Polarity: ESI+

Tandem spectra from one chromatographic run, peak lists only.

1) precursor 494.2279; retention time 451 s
M/Z;RA
116.0147;24
142.0373;22
151.1173;34
162.0218;37
232.9594;23
332.7979;24
348.1443;39
349.1440;42
365.1765;100
452.0919;30

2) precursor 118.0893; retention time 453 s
M/Z;RA
105.0380;10
107.9923;4
114.0436;10
118.0886;100

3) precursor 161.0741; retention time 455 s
M/Z;RA
79.0533;37
104.0503;23
107.0463;23
118.9422;22
120.0416;23
120.0618;23
125.0233;26
133.0086;28
146.9669;28
161.0720;100

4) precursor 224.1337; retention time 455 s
M/Z;RA
91.0550;42
92.0593;10
93.0701;39
103.0530;21
103.0650;9
121.0658;37
165.0546;100
166.0568;8
169.0320;8
224.1322;58

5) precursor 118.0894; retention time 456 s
M/Z;RA
71.7861;15
85.7881;18
96.5290;100
116.5486;72

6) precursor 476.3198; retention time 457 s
M/Z;RA
89.0578;30
133.0820;11
139.1185;11
152.1166;11
177.1100;36
327.1958;12
459.2834;100
459.3828;12
460.2749;15
460.2921;25

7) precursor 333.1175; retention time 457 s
M/Z;RA
154.0659;48
155.0714;19
167.0739;24
168.0824;29
214.0841;35
216.1002;26
217.0964;100
242.0821;24
260.0916;62
260.1115;22

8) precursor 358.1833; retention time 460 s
M/Z;RA
84.0442;15
91.0553;39
104.0499;17
121.0766;33
182.0957;44
211.1221;39
212.1081;100
213.1147;34
340.1680;90
341.1649;19

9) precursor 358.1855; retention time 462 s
M/Z;RA
91.0545;67
121.0791;20
180.0826;18
211.1212;30
212.1073;70
213.1131;23
232.1053;15
340.1653;100
340.2003;15
341.1699;31

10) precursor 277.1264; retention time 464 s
M/Z;RA
84.0439;19
103.0559;12
120.0820;100
121.0846;11
149.0239;29
166.0866;48
176.9845;30
219.0558;26
231.1142;30
238.0428;8

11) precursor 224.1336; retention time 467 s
M/Z;RA
91.0531;51
93.0706;35
119.0499;14
121.0630;39
149.0245;11
163.0395;7
165.0553;100
166.0595;16
178.1190;9
196.9787;8

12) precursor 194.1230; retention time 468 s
M/Z;RA
81.0323;14
83.0637;17
103.0552;27
107.0456;85
107.0590;23
108.0512;18
133.0659;24
135.0446;100
188.0836;14
194.1198;64

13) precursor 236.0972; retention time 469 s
M/Z;RA
91.0560;26
102.0519;26
146.0664;28
146.9706;32
151.0405;22
176.9865;100
177.0336;21
177.0497;54
195.0690;21
216.0690;21

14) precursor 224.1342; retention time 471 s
M/Z;RA
91.0443;8
91.0530;32
93.0693;58
119.0509;14
121.0665;22
122.0689;20
163.0759;9
165.0550;100
166.0646;9
200.9735;8

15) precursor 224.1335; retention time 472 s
M/Z;RA
91.0552;42
93.0691;69
94.0732;17
119.0479;18
121.0670;31
122.0675;20
163.0477;14
165.0552;100
206.1343;8
222.1060;13

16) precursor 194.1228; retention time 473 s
M/Z;RA
81.0461;8
89.0571;9
105.0688;29
107.0495;47
120.0839;15
125.0020;22
133.0660;13
134.1019;9
135.0455;100
135.0617;15

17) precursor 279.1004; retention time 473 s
M/Z;RA
135.9439;10
149.0237;100
153.9553;11
167.0332;12
173.0510;13
176.9812;38
177.0012;11
179.0020;9
194.9957;13
219.0574;23

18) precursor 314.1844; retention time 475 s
M/Z;RA
105.0700;100
120.0802;12
130.0513;20
179.0792;26
179.1603;12
193.1006;12
208.0906;12
214.9524;18
268.1681;13
297.1485;13

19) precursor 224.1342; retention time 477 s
M/Z;RA
91.0539;71
92.0577;16
93.0699;100
94.0739;12
96.0513;12
107.0518;11
119.0494;12
121.0647;42
165.0559;80
206.1387;8

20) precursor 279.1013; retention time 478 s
M/Z;RA
121.0284;27
148.9808;17
149.0226;83
176.9831;100
177.9810;22
178.9998;28
194.9963;31
197.0086;21
203.0011;18
219.0566;77

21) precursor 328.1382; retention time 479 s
M/Z;RA
96.0426;54
108.0385;36
120.0455;36
135.0536;56
147.0539;34
149.0726;43
208.0822;62
242.0929;100
243.1001;66
328.1351;64

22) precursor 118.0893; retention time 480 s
M/Z;RA
92.0623;8
96.9732;6
103.0673;6
105.0380;5
118.0865;100

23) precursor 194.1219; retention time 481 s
M/Z;RA
105.0694;19
107.0506;69
133.0653;55
133.0845;13
135.0442;100
135.0626;19
136.0520;21
153.0166;15
192.1360;14
194.1185;35

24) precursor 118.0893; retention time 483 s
M/Z;RA
108.0385;89
111.0602;73
114.0469;100
115.8423;43

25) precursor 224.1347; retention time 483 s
M/Z;RA
77.0403;13
91.0457;12
91.0551;60
93.0701;46
103.0530;14
104.0987;7
121.0645;51
165.0550;100
165.0905;7
198.1320;8

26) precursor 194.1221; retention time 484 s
M/Z;RA
77.0380;17
105.0705;39
106.0722;25
107.0473;55
118.0414;16
133.0660;17
135.0441;100
136.0587;12
192.1357;29
194.1198;70

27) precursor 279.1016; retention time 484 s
M/Z;RA
149.0247;100
153.9555;13
154.0782;12
167.0346;12
176.9855;33
176.9960;12
177.9881;12
194.9970;23
219.0606;50
236.0243;12

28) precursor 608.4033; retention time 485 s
M/Z;RA
89.0627;17
133.0860;38
177.1202;24
369.3447;17
390.1229;11
591.3700;100
591.4652;12
592.3629;25
592.3915;17
593.3723;13

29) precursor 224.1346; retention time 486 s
M/Z;RA
79.0537;18
91.0544;67
92.0587;19
93.0697;88
103.0543;17
119.0506;14
121.0665;50
135.0440;13
165.0559;100
165.0787;13

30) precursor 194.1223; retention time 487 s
M/Z;RA
85.0256;13
105.0691;38
105.0734;37
106.0723;24
107.0489;99
108.0524;17
134.0698;15
135.0428;100
136.0483;13
185.0101;15

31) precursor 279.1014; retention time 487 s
M/Z;RA
105.0718;20
132.9955;20
136.9524;26
141.0693;19
148.9880;23
149.0235;100
171.0343;26
173.0504;25
219.0614;92
236.0344;20

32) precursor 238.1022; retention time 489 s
M/Z;RA
92.0505;29
125.0019;54
153.9584;68
155.0686;29
156.9999;31
182.0776;28
183.0765;38
183.0928;100
201.0342;31
236.1761;34

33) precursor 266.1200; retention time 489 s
M/Z;RA
84.0430;47
91.0568;31
92.0488;29
130.0469;41
130.0661;24
137.0717;100
151.0047;24
195.9787;27
202.9662;40
224.9340;28

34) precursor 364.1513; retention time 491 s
M/Z;RA
92.0505;21
121.0529;37
129.0520;18
166.0656;20
170.0683;15
172.0966;20
197.1355;21
244.0936;14
249.0740;25
255.0757;100

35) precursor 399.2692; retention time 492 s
M/Z;RA
120.0449;39
130.0616;18
130.0733;20
135.0543;29
203.0776;29
249.0866;18
249.0960;22
266.1126;100
269.1020;24
380.1414;28

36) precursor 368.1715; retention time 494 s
M/Z;RA
167.0842;15
177.0761;14
178.0707;22
178.0743;16
184.0753;14
194.0957;48
222.0890;92
222.0931;100
223.1009;15
232.1060;16

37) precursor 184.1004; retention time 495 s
M/Z;RA
95.0502;25
102.9725;26
113.9619;25
118.0664;52
118.0757;28
120.9777;27
129.0677;26
136.0765;100
144.9584;28
159.9677;49

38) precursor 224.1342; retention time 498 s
M/Z;RA
77.0410;9
91.0549;69
93.0691;37
93.0830;12
120.0416;7
121.0646;17
122.0611;7
150.0243;7
165.0559;100
192.1021;7

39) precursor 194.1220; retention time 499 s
M/Z;RA
105.0726;14
107.0499;62
120.9541;10
133.0670;17
134.0594;16
135.0448;100
135.0632;14
138.0672;27
192.1398;11
194.1188;59

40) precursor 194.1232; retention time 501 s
M/Z;RA
91.0545;12
99.0037;13
105.0719;17
107.0522;81
119.0458;13
133.0642;20
135.0428;100
135.0698;11
136.0465;15
137.0518;11

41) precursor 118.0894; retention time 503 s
M/Z;RA
76.9322;8
103.0673;7
108.9585;8
112.9818;6
118.0862;100

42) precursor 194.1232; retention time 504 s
M/Z;RA
89.0369;11
105.0707;34
106.0737;9
107.0492;33
125.9606;9
126.9391;8
133.0636;19
135.0444;100
138.0645;9
176.0674;8

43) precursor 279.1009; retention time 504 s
M/Z;RA
121.0274;17
134.9734;20
136.9569;31
148.9906;21
149.0231;100
162.9686;17
176.9859;96
177.9836;29
219.0576;73
238.0479;28

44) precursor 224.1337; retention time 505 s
M/Z;RA
76.0597;6
91.0557;34
92.0535;6
93.0705;38
94.0721;7
99.0464;5
102.0430;5
121.0650;28
165.0549;100
166.0568;15

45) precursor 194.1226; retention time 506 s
M/Z;RA
105.0693;11
107.0499;100
122.0357;9
124.9994;9
133.0594;15
134.0686;15
135.0444;86
136.0522;12
138.0364;16
139.0844;11

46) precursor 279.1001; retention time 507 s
M/Z;RA
149.0227;100
153.9573;19
167.0336;21
176.9845;82
177.9776;15
183.0373;15
194.9927;14
196.0095;15
203.0020;17
219.0608;31

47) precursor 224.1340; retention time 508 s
M/Z;RA
91.0536;100
93.0695;74
103.0533;9
104.0628;9
119.0464;15
121.0645;69
122.0669;12
123.0355;9
165.0540;100
165.0757;16

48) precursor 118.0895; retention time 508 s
M/Z;RA
72.9372;5
98.0616;5
105.0364;5
105.0497;16
118.0862;100

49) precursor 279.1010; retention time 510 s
M/Z;RA
149.0231;100
149.0370;21
153.9567;21
176.9830;28
194.9831;19
194.9927;28
219.0613;25
219.1084;27
227.1276;21
238.0434;22

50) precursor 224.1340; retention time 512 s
M/Z;RA
79.0568;31
91.0539;78
93.0697;87
103.0558;11
119.0501;23
121.0645;33
121.0744;10
152.9996;9
165.0534;100
166.0596;22

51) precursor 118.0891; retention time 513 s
M/Z;RA
87.0033;6
103.9957;7
105.0364;7
108.9569;5
114.0436;8
118.0864;100

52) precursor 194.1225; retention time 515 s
M/Z;RA
79.0492;8
103.0555;11
105.0709;8
107.0489;34
107.0605;7
125.9665;8
135.0433;100
143.0077;8
143.9851;10
194.1185;45

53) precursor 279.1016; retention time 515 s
M/Z;RA
136.9545;24
149.0241;100
165.9965;19
170.0256;11
173.0471;15
176.9825;39
179.0008;13
183.0395;15
194.9944;19
219.0563;43

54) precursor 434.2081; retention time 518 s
M/Z;RA
116.0154;26
159.0817;87
159.1082;48
162.0215;39
179.0470;33
287.1255;32
287.1495;100
305.1439;37
306.1584;35
359.1659;31

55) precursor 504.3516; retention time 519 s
M/Z;RA
112.0935;12
167.0850;12
213.1214;17
343.1176;20
357.8355;12
462.0706;12
463.9580;13
487.3163;100
488.3092;20
488.3244;21

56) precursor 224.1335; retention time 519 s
M/Z;RA
79.0542;9
91.0551;35
92.0611;8
93.0707;78
103.0539;8
121.0662;22
149.0231;17
165.0553;100
166.0584;25
178.9636;7

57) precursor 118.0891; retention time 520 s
M/Z;RA
90.8778;3
108.0400;8
108.9537;6
116.0896;6
118.0853;100

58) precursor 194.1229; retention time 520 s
M/Z;RA
79.0547;8
105.0662;12
107.0478;44
109.0544;8
133.0647;64
135.0435;100
137.0644;8
138.0658;15
165.0677;13
174.1309;8

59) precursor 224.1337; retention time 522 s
M/Z;RA
91.0535;59
93.0700;72
94.0648;15
94.0722;30
97.0642;11
103.0524;17
121.0647;67
165.0558;100
166.0547;33
178.1228;28

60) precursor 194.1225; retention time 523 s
M/Z;RA
89.0378;17
105.0317;11
105.0662;14
107.0491;56
108.0528;9
133.0642;14
135.0454;100
136.0492;14
138.0697;22
194.1195;37

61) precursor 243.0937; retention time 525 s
M/Z;RA
116.9505;20
131.9831;21
134.9773;26
136.9551;20
145.0784;38
159.9853;30
163.9732;22
172.0904;37
190.9855;20
243.0902;100

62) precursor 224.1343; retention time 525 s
M/Z;RA
91.0540;50
92.0587;13
93.0689;38
119.0489;13
121.0669;47
122.0644;6
165.0557;100
202.9675;9
222.1091;8
224.1306;44

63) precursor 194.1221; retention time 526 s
M/Z;RA
97.0079;8
103.0542;12
105.0697;16
107.0470;30
108.0448;7
118.0391;7
133.0758;17
135.0457;100
136.0495;16
138.0663;7

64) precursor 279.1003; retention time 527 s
M/Z;RA
108.9584;23
121.0255;21
148.9898;29
149.0218;100
153.9542;20
176.9845;93
179.0006;16
201.0421;20
202.9987;29
219.0625;36

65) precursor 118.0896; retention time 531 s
M/Z;RA
81.0819;11
87.0033;11
91.0574;11
112.9834;7
118.0867;100

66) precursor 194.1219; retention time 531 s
M/Z;RA
79.0527;14
90.0465;10
105.0685;16
107.0503;56
125.0062;10
133.0643;16
135.0446;100
136.0501;18
138.0860;9
194.1189;17

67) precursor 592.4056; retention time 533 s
M/Z;RA
89.0579;14
133.0889;14
283.1738;13
427.9178;10
453.7991;10
478.5027;10
575.3634;100
576.3585;34
590.2529;12
592.4020;14

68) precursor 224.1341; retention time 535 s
M/Z;RA
91.0549;36
92.0558;13
93.0701;67
119.0486;21
121.0647;56
155.9730;10
165.0551;100
166.0602;16
177.9799;7
222.1131;8

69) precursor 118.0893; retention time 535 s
M/Z;RA
73.9395;10
85.9059;13
91.0589;10
105.0376;13
113.9439;6
115.0627;8
118.0880;100

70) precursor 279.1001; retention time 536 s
M/Z;RA
149.0239;100
149.0405;22
153.9590;18
173.0510;10
176.9848;36
177.0071;15
183.0290;9
194.9916;16
219.0601;19
220.0613;10

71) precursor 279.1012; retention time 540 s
M/Z;RA
136.9526;24
149.0242;94
150.0272;31
167.0330;21
171.0365;30
173.0503;30
176.9845;100
179.0022;51
194.9987;26
219.0580;81

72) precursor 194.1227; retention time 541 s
M/Z;RA
95.0920;8
105.0694;19
107.0498;66
108.0517;19
135.0457;100
136.0715;9
138.0646;29
148.1086;8
165.0098;9
192.1403;17

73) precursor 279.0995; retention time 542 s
M/Z;RA
121.0269;20
148.9898;20
149.0238;100
150.0259;18
153.9549;20
173.0506;22
176.9815;66
178.9986;22
195.0006;24
219.0587;38

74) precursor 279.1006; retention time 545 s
M/Z;RA
81.0322;26
149.0260;100
149.0445;27
173.0465;31
176.9858;65
184.0913;32
202.1043;57
202.1177;23
219.0550;74
246.0886;33

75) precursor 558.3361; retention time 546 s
M/Z;RA
118.0861;17
143.0288;40
183.0842;25
184.0890;15
201.0920;46
202.1002;12
419.2456;9
496.3206;36
497.3182;11
514.3285;100

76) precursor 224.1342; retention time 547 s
M/Z;RA
77.0392;14
91.0539;59
93.0702;44
94.0754;11
95.0442;10
103.0605;15
121.0645;19
121.0732;15
165.0549;100
166.0605;26

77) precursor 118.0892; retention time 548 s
M/Z;RA
73.0968;1
106.9449;6
114.0436;7
118.0874;100

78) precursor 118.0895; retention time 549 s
M/Z;RA
74.4603;2
85.8236;2
86.0904;11
96.5290;11
118.0872;100

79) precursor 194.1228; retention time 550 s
M/Z;RA
77.0410;11
89.0397;11
103.0518;11
105.0685;29
106.0744;20
107.0458;52
133.0706;18
135.0444;100
136.0477;31
192.1372;16

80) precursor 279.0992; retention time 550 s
M/Z;RA
149.0226;40
153.9547;8
176.9841;38
179.0031;15
194.9943;11
195.9943;10
201.0482;11
219.0571;41
236.0312;14
279.0955;100

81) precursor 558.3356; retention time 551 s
M/Z;RA
250.0277;22
310.9856;25
401.9304;24
496.3213;36
499.7324;22
514.3113;32
514.3314;100
514.3788;37
515.3420;23
527.9801;22

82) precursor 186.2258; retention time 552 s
M/Z;RA
102.9477;71
105.0364;69
111.0489;62
116.9538;62
131.9743;67
138.0393;79
139.1404;67
145.0653;76
148.9631;100
181.0379;64

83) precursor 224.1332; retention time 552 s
M/Z;RA
91.0540;53
93.0682;48
119.0497;19
120.0479;14
121.0667;46
121.0804;9
122.0702;12
165.0553;100
166.0635;14
210.0073;9

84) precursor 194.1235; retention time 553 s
M/Z;RA
105.0707;38
107.0464;49
108.0507;33
110.0719;12
114.9297;13
133.0640;29
135.0440;100
138.0716;13
148.9874;13
185.9921;12

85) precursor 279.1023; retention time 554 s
M/Z;RA
148.9892;18
149.0239;100
176.9876;37
178.9984;34
195.0029;28
202.1018;39
203.0013;21
219.0590;70
236.0395;18
246.1009;24

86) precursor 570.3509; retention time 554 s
M/Z;RA
86.0932;7
125.0008;11
184.0743;100
185.0773;13
370.8525;5
414.1444;6
495.6820;5
552.3210;5
552.3427;6
570.3536;41

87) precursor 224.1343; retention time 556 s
M/Z;RA
91.0555;100
92.0558;16
93.0703;82
119.0514;18
121.0659;35
121.0795;19
121.0828;13
165.0553;88
165.0686;17
166.0591;29

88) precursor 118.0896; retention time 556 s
M/Z;RA
86.0932;5
91.0545;5
113.9618;4
118.0863;100

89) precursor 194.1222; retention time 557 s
M/Z;RA
105.0714;14
107.0494;38
118.0407;17
125.0045;10
133.0641;15
135.0454;100
136.0459;27
136.0564;16
138.0664;24
192.1402;11

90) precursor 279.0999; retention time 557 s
M/Z;RA
143.0271;23
149.0227;100
176.9859;40
176.9960;27
177.9765;22
179.0057;20
194.9983;22
202.0996;17
205.0147;19
219.0602;57

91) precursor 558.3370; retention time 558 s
M/Z;RA
143.0284;55
169.0647;22
183.0859;22
201.0919;100
437.2483;15
496.3227;57
514.3294;55
514.3555;21
515.3417;45
558.3341;15

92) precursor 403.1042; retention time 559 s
M/Z;RA
92.0476;52
203.1603;37
204.0424;56
269.0411;41
295.0929;46
296.0728;45
313.0998;84
313.1500;38
373.2886;41
385.0772;100

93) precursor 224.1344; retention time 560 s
M/Z;RA
91.0537;57
92.0580;10
93.0695;67
94.0728;10
119.0469;19
120.0517;15
121.0663;45
165.0539;100
166.0625;12
224.1316;30

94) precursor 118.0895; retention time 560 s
M/Z;RA
77.0383;2
87.0018;9
102.0531;16
105.0364;2
105.9326;4
118.0859;100

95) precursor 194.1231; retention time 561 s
M/Z;RA
105.0712;36
107.0506;100
125.0004;16
133.0630;38
135.0433;52
136.0506;14
136.0626;16
138.0734;30
176.0776;11
192.1373;17

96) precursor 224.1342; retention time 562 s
M/Z;RA
91.0539;68
91.0680;10
93.0695;73
103.0518;8
119.0474;7
121.0356;11
121.0657;59
165.0561;100
166.0640;31
178.1185;12

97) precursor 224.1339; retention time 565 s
M/Z;RA
79.0542;15
91.0536;66
93.0702;100
95.0479;16
120.0599;14
121.0645;45
165.0539;88
165.0694;15
166.0555;33
224.1311;62

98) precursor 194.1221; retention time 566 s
M/Z;RA
89.0382;13
94.0380;6
105.0442;6
106.0711;10
107.0496;26
107.0627;13
133.0650;21
135.0446;100
136.0458;12
138.0656;8

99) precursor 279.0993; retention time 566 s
M/Z;RA
105.0339;20
149.0231;100
153.0696;17
153.9590;21
170.0264;17
173.0460;22
176.9844;48
183.0474;23
201.0464;34
219.0585;65

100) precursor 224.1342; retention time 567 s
M/Z;RA
91.0539;37
92.0582;12
93.0704;41
103.0548;14
119.0485;9
121.0649;50
165.0545;100
166.0531;11
166.0624;25
178.1297;13

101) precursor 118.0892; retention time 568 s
M/Z;RA
112.0465;100

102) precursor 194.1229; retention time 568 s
M/Z;RA
82.0345;8
105.0712;31
107.0498;48
132.9832;12
133.0686;12
135.0444;100
135.0706;12
136.0483;22
136.0705;8
138.0590;14

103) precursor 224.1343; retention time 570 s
M/Z;RA
91.0538;36
93.0719;52
95.0487;11
102.0457;12
119.0481;19
121.0644;56
122.0661;13
165.0553;100
166.0567;13
224.1313;56

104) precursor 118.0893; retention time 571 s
M/Z;RA
77.1122;2
89.0354;9
94.0098;13
97.0576;13
118.0863;100

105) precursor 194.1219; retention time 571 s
M/Z;RA
79.0541;15
90.9669;9
105.0461;8
105.0709;11
107.0492;18
133.0595;20
134.0704;10
135.0447;100
136.0460;17
194.1212;39

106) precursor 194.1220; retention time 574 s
M/Z;RA
103.0557;14
105.0702;14
107.0514;27
119.9561;10
133.0676;37
134.0676;18
135.0451;100
135.0632;18
188.9263;10
194.1187;35

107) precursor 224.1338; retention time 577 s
M/Z;RA
91.0539;74
93.0702;51
103.0546;10
119.0491;9
121.0641;42
165.0527;100
165.0791;11
166.0545;15
181.0915;8
224.1307;86

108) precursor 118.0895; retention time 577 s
M/Z;RA
87.0047;10
91.0516;6
91.0632;4
96.0093;11
98.9839;7
106.9481;7
115.9379;2
118.0881;100

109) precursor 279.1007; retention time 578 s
M/Z;RA
148.9910;35
149.0227;100
173.0541;44
176.9851;43
184.0864;25
194.9953;47
203.0004;21
219.0575;97
220.0613;21
236.0294;27

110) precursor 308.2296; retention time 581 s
M/Z;RA
118.0640;18
119.0557;18
122.0596;47
169.0119;21
173.9511;23
226.8951;20
227.9561;21
237.8848;21
262.8029;26
290.2113;100

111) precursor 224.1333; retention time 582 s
M/Z;RA
91.0544;64
92.0587;12
93.0692;45
94.0766;10
103.0564;18
120.0531;11
121.0648;13
121.0722;16
122.0696;12
165.0560;100

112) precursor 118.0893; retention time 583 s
M/Z;RA
87.0018;6
101.9900;1
115.0068;3
115.0429;6
118.0862;100

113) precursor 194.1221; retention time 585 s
M/Z;RA
105.0692;13
105.0724;19
107.0487;32
133.0616;21
134.0684;9
135.0449;100
135.0573;15
138.0338;8
150.0881;8
194.1209;26

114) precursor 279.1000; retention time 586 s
M/Z;RA
148.9816;21
149.0237;100
153.9559;28
176.9854;53
178.9939;21
179.0043;22
196.0035;21
201.0482;19
219.0548;37
219.0827;20

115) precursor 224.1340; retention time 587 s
M/Z;RA
91.0531;50
93.0696;41
118.0690;6
119.0486;38
121.0655;70
134.0806;7
165.0547;100
165.0729;22
166.0598;13
204.1084;6

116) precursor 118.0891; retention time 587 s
M/Z;RA
108.0575;7
113.9618;15
118.0863;100

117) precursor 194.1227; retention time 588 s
M/Z;RA
105.0675;25
106.0736;20
107.0477;34
107.0621;16
108.0464;13
134.0674;15
135.0438;100
136.0460;22
171.0319;7
194.1191;39

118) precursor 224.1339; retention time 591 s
M/Z;RA
91.0537;63
92.0601;11
93.0710;43
95.0506;13
103.0534;19
120.0533;8
121.0653;32
163.0394;13
165.0538;100
165.0699;20
